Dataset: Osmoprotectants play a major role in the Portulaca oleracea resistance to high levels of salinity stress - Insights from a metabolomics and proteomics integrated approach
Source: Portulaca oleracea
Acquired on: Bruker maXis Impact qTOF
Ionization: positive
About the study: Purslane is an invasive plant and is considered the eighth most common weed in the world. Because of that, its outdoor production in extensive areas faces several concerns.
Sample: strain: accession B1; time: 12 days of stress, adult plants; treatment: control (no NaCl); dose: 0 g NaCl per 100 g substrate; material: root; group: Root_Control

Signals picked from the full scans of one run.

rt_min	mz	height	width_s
17.04	739.5	9.6e2	11
17.05	849.8	1.5e3	3
17.05	397.4	1.4e3	5
17.05	409.4	1.4e3	6
17.05	700.8	8.7e2	7
17.05	781.1	8.5e2	16
17.05	816.8	8.4e2	14
17.06	831.7	1.3e3	19
17.07	285.0	1.2e3	26
17.07	751.5	8.6e2	11
17.07	482.4	8.5e2	22
17.08	430.9	9.4e2	3
17.09	849.8	1.4e3	16
17.09	720.2	8.4e2	10
17.10	838.6	9.3e2	16
17.10	984.9	8.8e2	4
17.10	884.7	8.4e2	6
17.11	875.8	1.9e3	11
17.11	369.3	1.1e3	7
17.11	923.8	1.1e3	8
17.11	875.0	9.9e2	4
17.11	984.2	9.5e2	6
17.11	896.7	1.3e3	11
17.11	409.4	1.2e3	16
17.11	681.5	1.1e3	22
17.12	857.7	1.4e3	37
17.12	327.2	1.1e3	6
17.12	898.8	9.0e2	6
17.13	868.1	1.1e3	3
17.13	505.9	9.3e2	5
17.14	294.9	2.2e3	11
17.14	810.1	1.0e3	24
17.15	301.1	9.8e2	22
17.15	816.9	9.1e2	3
17.15	858.7	8.6e2	7
17.16	587.4	1.3e3	77
17.16	836.8	1.7e3	11
17.16	722.5	8.5e2	16
17.17	327.2	1.4e3	5
17.18	923.7	1.0e3	7
17.19	906.8	1.2e3	18
17.20	623.1	8.4e2	14
17.21	905.8	1.3e3	22
17.21	327.0	1.2e3	30
17.21	954.7	1.1e3	18
17.22	491.8	1.3e3	6
17.22	780.6	1.1e3	39
17.22	378.9	1.0e3	27
17.22	479.2	9.1e2	6
17.24	289.2	2.5e3	26
17.24	810.7	1.6e3	5
17.24	751.5	9.9e2	4
17.24	875.0	9.2e2	3
17.25	327.2	1.1e3	10
17.26	700.8	8.6e2	5
17.26	778.2	1.0e3	15
17.26	868.1	1.0e3	6
17.27	701.6	9.6e2	9
17.27	983.7	9.0e2	4
17.27	739.2	8.5e2	3
17.28	307.2	2.4e3	27
17.28	301.1	1.2e3	11
17.28	293.2	1.2e3	19
17.28	1012.7	1.0e3	7
17.29	809.6	8.5e2	10
17.30	874.9	1.4e3	2
17.30	758.9	9.3e2	6
17.30	1071.3	8.4e2	9
17.31	1041.7	9.3e2	7
17.31	923.0	1.1e3	14
17.31	356.9	1.0e3	26
17.31	843.7	9.1e2	13
17.32	293.2	1.4e3	12
17.32	810.7	1.2e3	12
17.32	327.2	1.1e3	5
17.32	797.6	1.1e3	32
17.32	816.9	9.2e2	6
17.32	470.3	8.2e2	5
17.33	883.7	1.1e3	27
17.33	441.3	9.4e2	8
17.35	862.8	2.0e3	20
17.35	875.8	8.9e2	19
17.36	884.7	9.4e2	15
17.36	897.1	8.8e2	5
17.36	955.2	8.3e2	17
17.36	479.2	1.0e3	9
17.36	778.2	9.7e2	14
17.37	327.2	1.3e3	5
17.37	867.7	8.2e2	3
17.39	489.8	8.8e2	8
17.40	294.9	1.8e3	7
17.40	926.2	8.9e2	25
17.41	797.9	9.2e2	3
17.41	933.0	8.4e2	4
17.41	934.9	1.2e3	10
17.41	863.8	1.2e3	24
17.41	908.9	8.9e2	7
17.41	808.7	8.2e2	10
17.42	409.4	9.7e2	4
17.42	811.8	8.5e2	3
